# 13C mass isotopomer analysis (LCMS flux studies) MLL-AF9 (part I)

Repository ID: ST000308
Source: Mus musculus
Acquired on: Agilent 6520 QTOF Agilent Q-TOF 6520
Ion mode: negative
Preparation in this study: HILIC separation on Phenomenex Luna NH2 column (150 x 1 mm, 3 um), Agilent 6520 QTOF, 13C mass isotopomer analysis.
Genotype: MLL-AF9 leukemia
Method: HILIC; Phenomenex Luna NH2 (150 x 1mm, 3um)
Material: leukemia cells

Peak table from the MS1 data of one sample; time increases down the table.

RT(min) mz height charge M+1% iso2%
27.19 446.229 1.7e3 - - -
27.19 887.467 1.4e3 - - -
27.20 456.237 1.6e3 - - -
27.20 425.070 1.3e3 - - -
27.22 289.063 1.9e3 - - -
27.22 371.085 1.6e3 - - -
27.22 514.067 1.4e3 - - -
27.22 518.264 1.3e3 - - -
27.22 559.176 1.3e3 - - -
27.22 505.027 1.2e3 - - -
27.24 347.089 5.3e3 1 31 -
27.24 387.062 5.1e3 1 23 -
27.24 447.129 1.8e3 - - -
27.24 483.253 1.7e3 - - -
27.25 345.083 3.3e3 - - -
27.25 649.207 2.2e3 - - -
27.25 967.015 1.9e3 - - -
27.25 913.486 1.8e3 - - -
27.25 651.199 1.7e3 - - -
27.25 650.206 1.5e3 - - -
27.25 963.500 1.3e3 1 67 -
27.25 570.102 1.3e3 - - -
27.27 937.481 1.4e3 1 51 -
27.29 597.102 3.7e3 - - -
27.29 966.518 3.6e3 1 70 -
27.29 517.260 2.4e3 - - -
27.29 474.075 1.5e3 - - -
27.29 497.063 1.5e3 - - -
27.29 796.539 1.4e3 - - -
27.30 701.505 2.2e3 - - -
27.30 942.518 2.0e3 - - -
27.30 537.043 1.8e3 1 37 -
27.30 541.148 1.8e3 - - -
27.30 623.087 1.6e3 - - -
27.30 931.999 1.6e3 - - -
27.30 481.243 1.2e3 - - -
27.30 471.105 1.2e3 - - -
27.32 482.252 3.3e3 - - -
27.32 944.525 2.4e3 1 57 -
27.32 455.064 1.9e3 - - -
27.32 456.232 1.6e3 - - -
27.32 93.034 1.4e3 - - -
27.32 493.101 1.3e3 1 52 -
27.34 470.253 5.3e3 2 29 -
27.34 483.134 3.6e3 1 43 -
27.34 945.003 1.3e3 - - -
27.35 525.131 4.0e3 - - -
27.35 941.515 3.9e3 - - -
27.35 957.250 2.7e3 1 83 -
27.35 569.096 2.3e3 - - -
27.37 343.086 2.7e3 1 37 -
27.37 931.495 1.9e3 1 64 -
27.37 289.056 1.5e3 - - -
27.39 599.099 3.8e3 - - -
27.39 546.107 3.4e3 - - -
27.39 458.238 1.9e3 - - -
27.39 483.257 1.8e3 - - -
27.39 899.286 1.6e3 1 50 -
27.39 227.201 1.4e3 - - -
27.40 897.285 3.6e3 - - -
27.40 469.131 2.4e3 - - -
27.40 526.137 1.7e3 - - -
27.40 347.081 1.3e3 - - -
27.42 965.515 4.8e3 - - -
27.42 1140.078 2.5e3 2 125 -
27.42 482.753 1.6e3 - - -
27.42 966.010 1.6e3 - - -
27.44 819.307 4.9e3 1 73 40
27.45 451.161 3.8e3 1 39 -
27.45 345.077 3.4e3 - - -
27.45 898.286 2.8e3 - - -
27.45 598.111 2.0e3 - - -
27.45 793.313 1.8e3 1 65 56
27.45 834.523 1.7e3 - - -
27.45 312.114 1.5e3 - - -
27.45 818.313 1.4e3 - - -
27.45 427.050 1.2e3 - - -
27.47 425.057 2.1e3 - - -
27.47 171.138 1.6e3 - - -
27.49 943.530 3.2e3 - - -
27.50 372.133 1.2e3 - - -
27.52 457.745 2.8e3 - - -
27.52 889.489 2.5e3 - - -
27.52 734.496 1.8e3 1 51 -
27.52 471.762 1.3e3 - - -
27.55 273.152 1.6e3 - - -
27.55 889.563 1.4e3 - - -
27.55 263.004 1.3e3 - - -
27.55 360.140 1.3e3 - - -
27.57 607.056 4.3e3 1 44 62
27.57 259.920 2.1e3 - - -
27.57 663.461 1.5e3 - - -
27.57 504.096 1.4e3 - - -
27.59 621.115 3.0e3 1 54 -
27.59 623.100 2.4e3 1 53 42
27.59 688.496 2.1e3 - - -
27.59 232.923 1.8e3 - - -
27.59 405.030 1.3e3 - - -
27.59 890.494 1.3e3 - - -
27.59 470.751 1.2e3 - - -
27.60 457.244 5.4e3 - - -
27.60 419.083 4.2e3 - - -
27.60 471.259 3.3e3 - - -
27.60 619.129 2.7e3 - - -
27.60 818.576 2.0e3 - - -
27.60 389.121 1.5e3 - - -
27.60 624.094 1.3e3 - - -
27.60 195.033 1.3e3 - - -
27.62 599.110 4.8e3 1 45 -
27.62 617.119 4.3e3 1 52 -
27.62 423.092 2.3e3 - - -
27.62 917.509 1.7e3 - - -
27.62 579.513 1.3e3 - - -
27.62 731.089 1.3e3 - - -
27.64 388.134 1.6e3 - - -
27.64 272.151 1.5e3 - - -
27.64 332.915 1.4e3 - - -
27.64 136.937 1.3e3 - - -
27.65 330.918 3.6e3 - - -
27.65 673.119 1.8e3 1 55 -
27.65 276.931 1.7e3 - - -
27.65 347.087 1.5e3 - - -
27.67 713.062 3.9e3 1 66 -
27.67 916.503 3.2e3 - - -
27.69 620.436 3.8e3 1 59 -
27.69 271.156 3.2e3 - - -
27.69 211.078 3.1e3 - - -
27.69 400.053 2.2e3 - - -
27.69 848.552 2.0e3 - - -
27.69 503.267 1.5e3 - - -
27.69 689.494 1.4e3 - - -
27.70 257.924 2.6e3 - - -
27.70 281.245 1.2e3 - - -
27.72 749.491 1.7e3 - - -
27.72 332.912 1.5e3 - - -
27.72 779.488 1.4e3 - - -
27.72 792.162 1.2e3 - - -
27.74 671.136 3.3e3 - - -
27.74 695.461 2.2e3 - - -
27.74 312.169 1.5e3 - - -
27.74 256.235 1.4e3 - - -
27.74 683.446 1.2e3 - - -
27.75 613.158 4.7e3 1 49 37
27.75 763.530 1.7e3 - - -
27.75 273.155 1.7e3 - - -
27.75 330.079 1.6e3 - - -
27.77 553.195 1.8e3 - - -
27.77 846.494 1.6e3 - - -
27.79 649.470 4.9e3 - - -
27.79 617.128 1.4e3 - - -
27.79 544.131 1.2e3 - - -
27.80 345.088 3.0e3 - - -
27.80 260.919 1.5e3 - - -
27.82 959.018 5.7e3 1 38 -
27.82 849.553 2.3e3 1 69 -
27.82 343.086 1.9e3 - - -
27.82 459.018 1.6e3 - - -
27.82 331.104 1.6e3 - - -
27.82 739.505 1.6e3 - - -
27.82 620.131 1.4e3 - - -
27.82 621.128 1.3e3 - - -
27.84 835.530 1.4e3 - - -
27.84 393.276 1.4e3 - - -
27.85 1141.587 1.8e3 - - -
27.85 329.090 1.6e3 - - -
27.85 765.527 1.5e3 - - -
27.87 959.522 4.0e3 1 21 -
27.87 582.087 1.9e3 - - -
27.87 861.529 1.3e3 - - -
27.89 751.458 5.1e3 - - -
27.89 763.172 2.6e3 1 64 43
27.89 814.543 1.3e3 - - -
27.89 721.480 1.3e3 - - -
27.90 281.247 1.7e3 - - -
27.90 698.476 1.5e3 - - -
27.94 437.266 2.1e3 - - -
27.94 458.244 1.3e3 - - -
27.94 312.172 1.3e3 - - -
27.94 585.109 1.3e3 - - -
27.94 249.156 1.2e3 - - -
27.95 339.198 2.6e3 - - -
27.95 945.515 2.6e3 2 87 -
27.95 752.464 2.4e3 - - -
27.95 248.043 1.3e3 - - -
27.97 580.102 4.3e3 - - -
27.97 726.448 3.4e3 - - -
27.97 531.090 1.7e3 - - -
28.00 529.078 2.4e3 1 54 -
28.00 738.506 2.2e3 - - -
28.00 673.127 2.1e3 1 62 43
28.00 289.061 2.0e3 - - -
28.00 779.502 1.3e3 - - -
28.02 719.171 5.3e3 1 58 36
28.02 753.465 1.9e3 - - -
28.02 711.460 1.2e3 - - -
28.04 789.081 2.4e3 - - -
28.04 561.254 1.8e3 - - -
28.04 652.136 1.5e3 - - -
28.04 777.471 1.4e3 - - -
28.05 541.162 4.7e3 1 43 -
28.05 844.494 3.5e3 1 55 63
28.05 850.553 1.3e3 - - -
28.05 526.100 1.3e3 - - -
28.05 852.140 1.3e3 - - -
28.07 443.231 5.6e3 - - -
28.07 561.261 1.8e3 - - -
28.07 594.146 1.6e3 - - -
28.07 677.499 1.5e3 - - -
28.07 501.256 1.4e3 - - -
28.09 546.131 1.4e3 - - -
28.09 790.082 1.3e3 - - -
28.09 727.482 1.3e3 - - -
28.10 543.137 5.4e3 - - -
28.10 580.116 4.8e3 - - -
28.10 853.134 1.6e3 1 62 -
28.12 311.167 5.6e3 - - -
28.12 544.132 2.7e3 - - -
28.12 794.182 1.9e3 - - -
28.12 779.151 1.8e3 1 35 -
28.12 790.542 1.7e3 - - -
28.12 501.260 1.6e3 - - -
28.12 472.248 1.2e3 - - -
28.14 738.179 3.9e3 - - -
28.14 545.127 3.0e3 1 47 32
28.14 860.459 2.0e3 - - -
28.14 847.600 1.6e3 - - -
28.14 503.273 1.4e3 - - -
28.14 286.100 1.2e3 - - -
28.15 749.515 2.6e3 - - -
28.15 851.142 2.3e3 - - -
28.19 778.150 5.6e3 - - -
28.19 793.178 2.9e3 - - -
28.20 271.156 2.6e3 - - -
28.20 525.108 2.1e3 - - -
28.20 339.200 2.0e3 - - -
28.20 833.275 1.5e3 - - -
28.25 725.461 4.2e3 - - -
28.25 792.188 1.5e3 - - -
28.27 746.526 4.7e3 1 55 -
28.27 862.560 1.3e3 - - -
28.29 593.158 4.8e3 1 38 -
28.29 329.092 1.5e3 - - -
28.30 581.074 4.3e3 - - -
28.30 791.188 3.2e3 - - -
28.32 256.234 1.3e3 - - -
28.35 733.216 5.1e3 1 60 40
28.37 824.545 4.7e3 1 53 -
28.37 946.010 1.3e3 - - -
28.37 524.107 1.2e3 - - -
28.39 771.185 1.8e3 - - -
28.39 765.536 1.5e3 - - -
28.39 776.538 1.3e3 - - -
28.40 822.582 1.8e3 - - -
28.40 720.204 1.5e3 - - -
28.42 801.547 3.8e3 - - -
28.42 339.197 2.0e3 - - -
28.44 583.200 1.6e3 - - -
28.44 141.016 1.4e3 - - -
28.45 463.143 4.2e3 1 42 -
28.45 737.193 1.5e3 - - -
28.47 739.181 4.4e3 1 66 70
28.47 716.509 2.2e3 - - -
28.47 603.237 1.7e3 - - -
28.47 795.184 1.6e3 - - -
28.47 359.116 1.4e3 - - -
28.49 662.224 3.3e3 - - -
28.49 815.185 1.4e3 1 60 84
28.50 764.529 2.9e3 - - -
28.52 162.838 1.2e3 - - -
28.54 774.530 4.5e3 1 66 -
28.54 909.139 4.0e3 - - -
28.54 516.157 1.7e3 - - -
28.55 392.290 3.1e3 - - -
28.55 293.175 2.7e3 - - -
28.55 821.576 2.1e3 - - -
28.55 911.141 1.6e3 - - -
28.57 908.139 3.3e3 - - -
28.57 653.115 2.1e3 - - -
28.57 593.131 2.0e3 - - -
28.57 852.169 1.6e3 - - -
28.59 257.923 2.2e3 - - -
28.59 652.140 2.2e3 - - -
28.59 801.134 1.5e3 - - -
28.59 687.516 1.2e3 - - -
28.60 865.209 1.4e3 - - -
28.60 840.552 1.2e3 - - -
28.62 850.171 5.5e3 1 65 -
28.62 907.139 4.6e3 - - -
28.62 726.464 2.2e3 - - -
28.62 261.055 1.9e3 - - -
28.62 778.553 1.8e3 - - -
28.62 915.545 1.6e3 - - -
28.62 249.973 1.5e3 - - -
28.64 651.137 4.9e3 1 42 -
28.64 725.472 4.6e3 - - -
28.64 861.223 3.9e3 1 69 77
28.64 683.453 1.5e3 - - -
28.64 667.173 1.4e3 - - -
28.64 862.563 1.3e3 - - -
28.65 716.513 2.1e3 - - -
28.65 371.241 1.7e3 - - -
28.65 593.405 1.3e3 - - -
28.65 128.034 1.2e3 - - -
28.65 359.118 1.2e3 - - -
28.67 910.140 2.3e3 - - -
28.67 802.558 1.6e3 - - -
28.67 804.558 1.6e3 - - -
28.67 577.123 1.4e3 - - -
28.69 591.400 3.2e3 - - -
28.69 567.210 2.3e3 - - -
28.69 388.130 2.0e3 - - -
28.69 849.644 1.5e3 - - -
28.69 227.200 1.3e3 - - -
28.69 312.170 1.3e3 - - -
28.70 650.137 4.1e3 - - -
28.70 617.150 2.3e3 1 56 64
28.70 931.992 1.5e3 2 86 -
28.70 829.949 1.4e3 - - -
28.72 770.537 3.9e3 - - -
28.72 457.244 1.4e3 - - -
28.74 697.473 3.9e3 - - -
28.74 727.518 1.7e3 - - -
28.74 312.907 1.6e3 - - -
28.75 914.244 2.9e3 3 120 -
28.75 915.244 1.9e3 1 65 -
28.75 931.489 1.5e3 - - -
28.75 635.480 1.3e3 - - -
28.75 780.501 1.3e3 - - -
28.75 347.087 1.3e3 - - -
28.77 804.565 1.7e3 - - -
28.77 407.153 1.4e3 - - -
28.77 862.562 1.2e3 - - -
28.79 666.188 3.0e3 - - -
28.79 701.173 1.8e3 - - -
28.79 680.472 1.5e3 - - -
28.79 457.250 1.3e3 - - -
28.79 650.474 1.3e3 - - -
28.79 372.132 1.2e3 - - -
28.79 525.135 1.2e3 - - -
28.80 705.490 1.9e3 - - -
28.82 719.216 5.1e3 1 57 35
28.82 661.198 2.1e3 - - -
28.82 662.516 1.9e3 - - -
28.82 830.447 1.7e3 1 84 -
28.82 711.463 1.6e3 - - -
28.84 772.541 3.4e3 - - -
28.84 289.059 2.5e3 - - -
28.84 329.090 1.8e3 - - -
28.84 723.195 1.6e3 - - -
28.84 577.123 1.3e3 - - -
28.85 667.181 1.9e3 - - -
28.85 742.529 1.8e3 - - -
28.87 274.050 1.8e3 - - -
28.87 685.494 1.3e3 - - -
28.89 725.481 3.7e3 - - -
28.89 722.200 2.4e3 - - -
28.89 764.547 2.1e3 - - -
28.89 504.097 2.0e3 - - -
28.89 773.545 1.8e3 - - -
28.89 687.522 1.8e3 - - -
28.89 447.232 1.4e3 - - -
28.90 741.525 5.5e3 - - -
28.90 330.080 1.6e3 - - -
28.92 683.455 1.4e3 - - -
28.92 752.459 1.3e3 - - -
28.92 487.275 1.2e3 - - -
28.95 444.240 5.1e3 - - -
28.95 697.479 3.7e3 - - -
28.95 726.491 1.5e3 - - -
28.95 1047.210 1.4e3 - - -
28.95 176.044 1.3e3 - - -
28.97 733.217 1.4e3 - - -
28.99 727.524 1.9e3 - - -
28.99 592.402 1.4e3 - - -
28.99 711.468 1.3e3 - - -
29.00 674.250 2.1e3 - - -
29.00 271.153 1.6e3 - - -
29.00 922.192 1.5e3 - - -
29.00 663.506 1.2e3 - - -
29.02 583.523 5.1e3 - - -
29.02 702.516 5.1e3 - - -
29.02 673.250 3.0e3 - - -
29.02 764.548 2.6e3 - - -
29.02 289.062 1.9e3 - - -
29.02 1045.210 1.5e3 1 73 -
29.02 681.482 1.3e3 1 66 -
29.02 497.252 1.2e3 - - -
29.04 769.535 3.5e3 - - -
29.04 687.517 1.7e3 - - -
29.05 582.075 1.7e3 - - -
29.05 134.893 1.6e3 - - -
29.07 417.320 5.3e3 1 31 -
29.07 257.924 2.1e3 - - -
29.07 727.522 1.8e3 - - -
29.07 331.103 1.5e3 - - -
29.09 396.276 1.6e3 - - -
29.09 249.974 1.5e3 - - -
29.09 347.090 1.4e3 - - -
29.09 695.464 1.4e3 - - -
29.09 752.494 1.4e3 - - -
